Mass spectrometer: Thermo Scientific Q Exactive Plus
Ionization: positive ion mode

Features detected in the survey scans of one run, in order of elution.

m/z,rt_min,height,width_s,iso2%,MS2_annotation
225.1234,0.77,5.8e6,3,-,
116.0342,0.77,5.5e6,3,-,
289.1505,0.77,5.2e6,4,-,
301.1506,0.77,4.7e6,4,-,
148.0603,0.78,6.7e8,2,1,glutamic acid; C5H9NO4 [M+H]+
130.0498,0.78,1.7e8,3,1,
120.0655,0.78,1.6e8,3,-,
102.0549,0.78,4.5e7,3,-,
175.1078,0.78,3.2e7,3,29,
229.1295,0.78,3.1e7,3,-,C9H17N4O3+
162.1125,0.78,3.1e7,3,-,C7H16NO3+
247.1400,0.78,2.3e7,3,-,C9H19N4O4+
166.0533,0.78,2.0e7,3,-,Methionine sulfoxide; C5H11NO3S [M+H]+
146.0813,0.78,1.3e7,3,-,
266.1233,0.78,1.0e7,3,-,
381.0791,0.78,9.8e6,3,-,
490.1762,0.78,8.7e6,2,-,
113.0709,0.78,7.7e6,3,-,
164.0918,0.78,4.6e6,3,-,
117.1022,0.78,4.5e6,2,-,
175.0714,0.79,3.8e7,3,-,
88.0758,0.79,2.0e7,3,-,
276.1190,0.79,1.1e7,3,-,
205.0819,0.79,9.1e6,3,-,
235.0925,0.79,5.0e6,3,-,
192.0865,0.79,4.6e6,4,-,
147.1209,0.81,4.9e7,3,-,
161.0921,0.81,2.4e7,3,-,C6H13N2O3+
310.1131,0.81,1.4e7,3,-,
310.1494,0.81,1.0e7,3,-,
162.0761,0.81,1.0e7,4,-,
249.1081,0.81,7.7e6,3,-,
138.0549,0.81,6.6e6,3,-,
184.0639,0.81,6.0e6,2,-,
205.1183,0.81,5.7e6,6,-,
131.1178,0.82,4.9e8,2,-,N-acetylputrescine; C6H14N2O [M+H]+
190.1437,0.82,6.7e7,2,-,C9H20NO3+
189.1233,0.82,3.0e7,4,-,
117.0739,0.82,2.2e7,3,14,
222.0972,0.82,1.1e7,4,-,
277.1030,0.82,9.6e6,4,-,
115.0947,0.82,9.5e6,2,-,
287.1237,0.82,7.3e6,2,-,
219.0976,0.82,5.4e6,4,-,
101.0597,0.83,5.2e7,2,-,
100.0756,0.83,3.4e7,3,-,
176.0918,0.83,1.8e7,3,-,
320.1450,0.83,1.2e7,4,-,
246.1085,0.83,4.9e6,3,-,
244.0928,0.83,4.8e6,3,-,
118.0861,0.84,9.2e8,3,-,
130.0862,0.84,3.3e8,3,-,
145.1335,0.84,3.2e8,2,-,
182.0811,0.84,2.5e8,2,-,C9H12NO3+
150.0584,0.84,2.0e8,2,5,Methionine; C5H11NO2S [M+H]+
160.1332,0.84,1.8e8,2,-,C8H18NO2+
141.0658,0.84,1.3e8,3,-,
137.0458,0.84,9.9e7,2,-,
133.0317,0.84,5.3e7,2,-,
204.0867,0.84,5.2e7,4,-,
139.0501,0.84,4.8e7,2,-,
165.0547,0.84,4.7e7,2,-,
136.0757,0.84,4.3e7,2,-,C8H10NO+
128.1070,0.84,4.2e7,2,-,
153.0407,0.84,4.2e7,3,-,
84.0809,0.84,4.0e7,3,-,
230.1864,0.84,3.7e7,2,-,
187.1077,0.84,3.3e7,3,-,
217.1184,0.84,2.4e7,3,-,C9H17N2O4+
292.1501,0.84,2.3e7,3,-,
113.0345,0.84,2.0e7,3,-,
174.0761,0.84,2.0e7,3,-,C7H12NO4+
173.0921,0.84,1.9e7,3,-,
231.0976,0.84,1.8e7,3,-,
203.1025,0.84,1.8e7,3,-,
204.1343,0.84,1.6e7,2,-,
230.1136,0.84,1.5e7,3,-,
203.1391,0.84,1.5e7,4,-,
123.0440,0.84,1.4e7,2,-,
186.0873,0.84,1.4e7,2,-,
245.1133,0.84,1.3e7,3,-,
247.1289,0.84,1.3e7,3,-,
144.1019,0.84,1.3e7,3,-,
104.0528,0.84,1.2e7,2,-,
226.1438,0.84,1.1e7,2,-,
227.1026,0.84,1.0e7,2,-,
228.1595,0.84,1.0e7,3,-,
166.0723,0.84,9.7e6,2,-,
162.0584,0.84,9.5e6,2,-,
174.1125,0.84,9.4e6,2,-,
202.1437,0.84,8.3e6,3,-,
212.1393,0.84,7.5e6,3,-,
229.1547,0.84,7.5e6,2,-,
213.1233,0.84,7.4e6,3,-,
147.0440,0.84,6.9e6,2,-,
218.1023,0.84,6.9e6,3,-,
186.0761,0.84,6.9e6,6,-,
119.0491,0.84,6.9e6,2,-,
219.1340,0.84,6.8e6,3,-,
121.0647,0.84,6.8e6,2,-,
244.1292,0.84,6.8e6,3,-,
128.0706,0.84,6.7e6,3,-,
229.1184,0.84,6.5e6,3,-,
233.1496,0.84,6.2e6,4,-,
95.0603,0.84,5.8e6,3,-,
245.1496,0.84,5.2e6,3,-,
188.0917,0.84,5.1e6,3,-,
206.1023,0.84,4.9e6,3,-,
201.1596,0.84,4.8e6,2,-,
91.0541,0.84,4.7e6,3,-,
159.1493,0.85,4.1e7,3,-,C8H19N2O+
86.0966,0.85,3.7e7,2,-,C5H12N+
215.1392,0.85,8.6e6,5,-,Valylproline; C10H18N2O3 [M+H]+
217.1548,0.85,5.5e6,3,-,
230.1025,0.85,5.4e6,3,-,
86.0966,0.89,2.5e8,3,-,C5H12N+
132.1019,0.90,8.8e8,4,-,
133.1052,0.90,6.0e7,4,-,
86.0966,0.92,2.1e8,3,-,C5H12N+
124.0394,0.93,1.3e7,9,-,
127.0503,0.93,7.2e6,5,-,
173.1286,0.95,5.7e6,6,-,C8H17N2O2+
166.0864,0.97,1.1e7,3,-,C9H12NO2+
166.0864,1.01,1.5e7,6,-,C9H12NO2+
120.0808,1.01,8.1e6,9,-,
131.1179,1.24,1.7e7,4,-,
150.0583,1.27,3.9e8,2,4,Methionine; C5H11NO2S [M+H]+
118.0862,1.27,3.3e8,3,-,
124.0392,1.27,1.6e8,3,-,
137.0457,1.27,1.5e8,3,10,
145.1335,1.27,1.4e8,3,-,
153.0407,1.27,1.2e8,3,-,
133.0317,1.27,1.0e8,3,4,
130.0862,1.27,9.8e7,3,-,
204.0867,1.27,6.0e7,3,-,
113.0345,1.27,3.5e7,3,1,
116.0706,1.27,3.0e7,3,2,
141.0658,1.27,2.6e7,3,-,
160.1332,1.27,2.4e7,3,-,C8H18NO2+
104.0528,1.27,2.2e7,3,-,
187.1077,1.27,2.1e7,3,-,
217.1184,1.27,1.9e7,3,-,H-thr-pro-oh; C9H16N2O4 [M+H]+
128.1070,1.27,1.8e7,3,-,
230.1864,1.27,1.5e7,2,-,
166.0724,1.27,1.4e7,2,-,
162.0583,1.27,1.3e7,3,5,C6H12NO2S+
231.0976,1.27,1.2e7,3,-,
84.0809,1.27,1.0e7,3,-,
292.1502,1.27,9.2e6,3,-,
204.1343,1.27,8.9e6,2,-,
245.1132,1.27,8.5e6,5,-,
154.0975,1.27,7.3e6,3,-,
227.1026,1.27,7.1e6,4,-,
123.0553,1.27,6.7e6,3,-,
174.0761,1.27,6.7e6,3,-,
353.1375,1.27,6.5e6,2,-,
186.0761,1.27,6.3e6,3,-,
102.0549,1.27,5.7e6,3,-,
203.1390,1.27,5.7e6,3,14,
230.1136,1.27,5.6e6,2,-,
203.1025,1.27,5.4e6,3,-,
320.1451,1.27,5.1e6,3,-,
173.0921,1.27,5.0e6,3,-,
274.0921,1.27,4.9e6,3,-,
286.0968,1.27,4.6e6,2,-,
190.0709,1.32,6.1e6,4,-,N-acetyl-dl-glutamic acid; C7H11NO5 [M+H]+
182.0811,1.36,2.7e8,5,-,
165.0546,1.36,4.8e7,5,-,
136.0756,1.36,4.3e7,5,-,C8H10NO+
123.0440,1.36,1.5e7,5,-,
119.0491,1.36,8.6e6,5,-,
147.0440,1.36,7.8e6,5,-,
91.0542,1.36,5.1e6,5,-,
166.0863,1.37,2.5e7,20,-,C9H12NO2+
120.0808,1.37,1.2e7,20,-,
230.1024,1.37,8.2e6,5,-,C10H16NO5+
159.1493,1.40,2.6e7,5,-,
86.0965,1.49,2.3e8,4,-,
202.1437,1.49,5.0e6,5,-,C10H20NO3+
132.0964,1.49,4.7e6,11,-,
175.1078,1.50,1.0e7,5,-,
86.0603,1.54,1.8e7,5,-,
233.1132,1.55,5.4e6,5,12,C9H17N2O5+
86.0965,1.58,1.5e8,4,-,
247.1288,1.58,8.7e6,5,-,
217.1547,1.60,4.6e6,6,-,
132.1018,1.62,7.2e8,8,-,
86.0965,1.62,1.6e8,5,-,
133.1051,1.62,4.7e7,4,1,
159.1492,1.63,7.0e6,5,-,C8H19N2O+
127.0502,1.65,1.8e7,7,-,
137.0458,1.68,7.3e6,6,-,
159.1493,1.69,9.9e6,5,-,
88.0758,1.82,7.7e6,2,-,C4H10NO+
151.0966,1.82,5.2e6,8,-,
88.0758,1.98,3.9e7,8,-,
88.0758,2.00,4.5e7,6,-,
114.0914,2.00,4.6e6,4,-,
88.0758,2.06,6.0e7,2,-,
88.0758,2.08,6.2e7,6,-,
114.0914,2.08,4.7e6,5,-,
174.1489,2.11,4.9e6,7,-,C9H20NO2+
114.0914,2.14,5.0e6,5,-,
100.0757,2.16,6.3e6,3,-,
100.0757,2.23,8.8e6,4,-,
100.0757,2.33,6.5e7,2,-,
173.1285,2.33,9.1e6,10,-,N-(4-acetamidobutyl)acetamide; C8H16N2O2 [M+H]+
114.0914,2.35,5.7e6,28,-,
100.0756,2.38,1.9e8,9,-,
120.0807,2.43,3.7e7,4,-,
101.0790,2.47,1.2e7,5,-,
103.0542,2.59,6.0e6,8,-,
100.0756,2.60,3.5e8,15,-,
101.0790,2.60,2.0e7,10,-,
199.1440,2.60,9.5e6,9,-,C10H19N2O2+
100.0757,2.66,2.1e8,4,-,
166.0862,2.70,3.4e8,10,-,
120.0807,2.70,1.8e8,10,-,
103.0542,2.70,1.2e7,9,-,
100.0757,2.79,2.4e7,14,-,
114.0914,2.90,7.2e6,19,-,
114.0914,3.13,8.3e6,7,-,
100.0758,3.19,7.1e6,3,-,
114.0914,3.23,8.9e6,9,-,
189.1234,3.23,6.7e6,8,1,
240.1806,3.38,5.8e6,11,1,
195.1227,3.39,1.4e7,12,1,
220.1181,3.42,2.1e7,10,1,pantothenic acid; C9H17NO5 [M+H]+
114.0914,3.59,1.2e7,19,-,
114.0914,3.83,1.7e7,12,-,
114.0914,3.94,1.9e7,7,-,
167.0453,3.97,1.0e7,5,1,C7H7N2O3+
114.0914,4.03,2.0e7,5,-,
114.0914,4.07,2.2e7,2,-,
114.0914,4.17,2.3e7,6,-,
114.0914,4.31,2.6e7,9,-,
114.0914,4.38,2.6e7,11,-,
284.2068,4.46,1.5e7,5,1,
239.1490,4.47,5.4e7,5,1,C10H23O6+
256.1755,4.47,2.0e7,5,1,
205.0972,4.53,1.1e8,5,-,
188.0706,4.53,7.1e7,5,-,
253.1283,4.54,7.6e6,4,-,
270.1548,4.54,7.5e6,4,1,
114.0914,4.55,3.1e7,6,-,
229.1549,4.55,2.6e7,11,1,
298.1861,4.55,4.7e6,4,2,
272.1283,4.75,5.9e6,3,-,
114.0914,4.79,3.6e7,4,-,
207.1494,4.83,5.0e6,5,-,
114.0914,4.87,4.1e7,5,-,
211.1078,4.91,1.4e7,4,1,C10H15N2O3+
300.2017,5.03,5.6e7,4,2,C12H26O7 [M+NH4]+
283.1752,5.03,2.9e7,4,1,
328.2330,5.03,7.9e6,5,2,
114.0914,5.07,4.7e7,12,-,
314.1809,5.12,1.3e7,4,2,
253.1646,5.25,4.6e6,6,1,
114.0914,5.26,5.3e7,29,-,
208.0605,5.34,1.4e7,4,1,
130.1591,5.37,1.3e7,4,-,
314.1751,5.43,1.8e7,4,2,C19H24NO3+
344.2280,5.48,6.9e7,4,2,
327.2014,5.48,1.7e7,4,2,
372.2592,5.48,5.3e6,4,3,
263.1392,5.50,4.8e6,31,1,
256.1907,5.52,4.4e7,4,1,C14H26NO3+
284.1704,5.55,6.7e6,5,-,
358.2072,5.58,1.5e7,4,7,
270.1497,5.60,6.2e6,4,-,
231.1130,5.71,2.8e7,4,1,
314.2174,5.72,4.6e6,5,2,
114.0914,5.77,2.3e7,14,-,
241.2025,5.81,4.8e6,5,-,
388.2541,5.86,7.0e7,4,3,C16H34O9 [M+NH4]+
371.2277,5.86,1.4e7,3,3,
402.2333,5.98,1.6e7,4,3,
269.1747,5.99,1.4e7,4,1,
231.1130,6.01,1.0e7,5,1,Tetrahydroharman-3-carboxylic acid; C13H14N2O2 [M+H]+
328.1968,6.06,1.0e7,4,2,
432.2801,6.20,6.5e7,4,3,
415.2536,6.20,1.0e7,4,4,
302.1500,6.21,4.5e6,8,1,
114.0914,6.28,1.8e7,9,-,
446.2596,6.31,1.2e7,4,3,
192.0655,6.38,5.6e6,5,-,
114.0913,6.44,1.7e7,11,-,
476.3062,6.48,5.9e7,3,4,
459.2797,6.48,9.0e6,4,5,
242.1023,6.48,5.7e6,4,-,
372.2227,6.49,1.2e7,4,3,
266.1023,6.59,8.8e6,4,1,
490.2857,6.61,1.2e7,4,4,
114.0913,6.62,1.6e7,9,-,
520.3322,6.75,4.6e7,4,5,
503.3058,6.75,9.1e6,4,5,
114.0913,6.84,1.6e7,5,-,
416.2489,6.85,1.4e7,3,3,
114.0913,6.88,1.5e7,11,-,
534.3116,6.88,9.5e6,11,5,
564.3587,6.99,4.1e7,5,6,dodecaethylene glycol; C24H50O13 [M+NH4]+
547.3320,6.99,7.4e6,3,6,
578.3380,7.13,8.3e6,11,6,
460.2750,7.17,1.3e7,3,4,C19H42NO11+
235.1079,7.19,4.5e6,3,-,
608.3848,7.21,3.4e7,4,7,HO-PEG13-OH; C26H54O14 [M+NH4]+
296.1831,7.21,7.2e6,4,-,
304.6963,7.21,5.6e6,3,-,
313.2095,7.21,4.8e6,4,-,
591.3583,7.21,4.5e6,4,6,
114.0913,7.31,1.4e7,6,-,
622.3641,7.35,7.2e6,10,6,
335.2226,7.42,2.7e7,4,-,
652.4109,7.42,2.5e7,4,8,
326.7094,7.42,1.9e7,4,-,
318.1962,7.42,1.4e7,4,-,
504.3011,7.45,1.1e7,4,5,
114.0914,7.53,1.3e7,4,-,
666.3904,7.55,5.6e6,10,7,
357.2358,7.61,3.8e7,4,-,
348.7227,7.61,2.3e7,4,-,
340.2094,7.61,1.5e7,4,-,
696.4373,7.61,1.3e7,4,9,
548.3270,7.70,9.9e6,4,6,
364.2252,7.73,1.0e7,5,-,
355.7120,7.73,4.6e6,6,-,
379.2488,7.78,4.6e7,4,-,
370.7357,7.78,2.5e7,4,-,
362.2223,7.78,1.5e7,4,-,
740.4632,7.78,8.7e6,3,10,
386.2384,7.90,1.1e7,9,-,
377.7252,7.90,4.8e6,8,-,
592.3533,7.93,9.5e6,4,6,
401.2616,7.94,4.7e7,4,-,
392.7484,7.94,2.7e7,4,-,
384.2352,7.94,1.5e7,4,-,
784.4890,7.94,5.1e6,4,10,
146.0600,7.96,9.9e6,4,-,
114.0913,8.00,1.3e7,26,-,
408.2513,8.06,1.3e7,9,-,
360.1652,8.08,5.8e6,4,3,
399.7382,8.08,5.7e6,8,-,
423.2748,8.10,5.4e7,4,-,
414.7616,8.10,2.8e7,4,-,
406.2485,8.10,1.5e7,4,-,
828.5155,8.10,5.5e6,3,12,
636.3796,8.13,8.8e6,4,7,
430.2645,8.22,1.1e7,9,-,
421.7512,8.22,5.6e6,7,-,
445.2880,8.25,4.9e7,4,-,
436.7748,8.25,2.4e7,4,-,
428.2616,8.25,1.3e7,4,-,
680.4058,8.33,6.5e6,4,8,
452.2776,8.37,1.2e7,8,-,
443.7645,8.37,5.6e6,7,-,
467.3010,8.38,4.7e7,3,-,
458.7879,8.38,2.3e7,3,-,
450.2747,8.38,1.2e7,4,-,
404.1914,8.38,8.0e6,6,3,
114.0913,8.46,1.2e7,4,-,
474.2906,8.50,1.2e7,8,-,
371.2331,8.50,9.9e6,4,-,
465.7774,8.50,5.5e6,6,-,
724.4318,8.50,4.6e6,4,9,
489.3139,8.52,4.0e7,4,-,
480.8008,8.52,2.0e7,4,-,
472.2876,8.52,1.1e7,4,-,
98.9841,8.57,1.5e7,3,-,
183.0780,8.58,8.6e7,5,1,
114.0913,8.58,1.2e7,22,-,
155.0468,8.58,1.0e7,5,-,
496.3036,8.62,1.1e7,8,-,
487.7903,8.62,5.3e6,7,-,
511.3268,8.64,3.8e7,4,-,
502.8136,8.64,2.0e7,3,-,
494.3005,8.64,1.1e7,4,-,
448.2174,8.65,1.1e7,5,4,
393.2460,8.66,1.4e7,3,-,
384.7329,8.66,5.1e6,4,-,
518.3166,8.74,9.5e6,8,-,
509.8035,8.74,4.6e6,6,-,
533.3400,8.76,3.0e7,4,-,
524.8268,8.76,1.7e7,4,-,
516.3137,8.76,9.1e6,4,-,
319.1653,8.76,6.7e6,4,2,
415.2594,8.81,1.2e7,4,-,
406.7462,8.81,5.4e6,4,-,
555.3535,8.86,3.1e7,4,-,
546.8400,8.86,1.5e7,4,-,
492.2438,8.86,1.0e7,5,5,
540.3298,8.86,9.1e6,8,-,
538.3268,8.86,8.7e6,4,-,
114.0914,8.94,1.2e7,17,-,
437.2726,8.96,1.3e7,4,-,
428.7593,8.96,6.3e6,4,-,
577.3665,8.97,2.7e7,4,-,
568.8533,8.97,1.2e7,4,-,
562.3432,8.97,8.6e6,7,-,
560.3402,8.97,7.1e6,4,-,
319.1655,9.04,7.1e6,4,2,
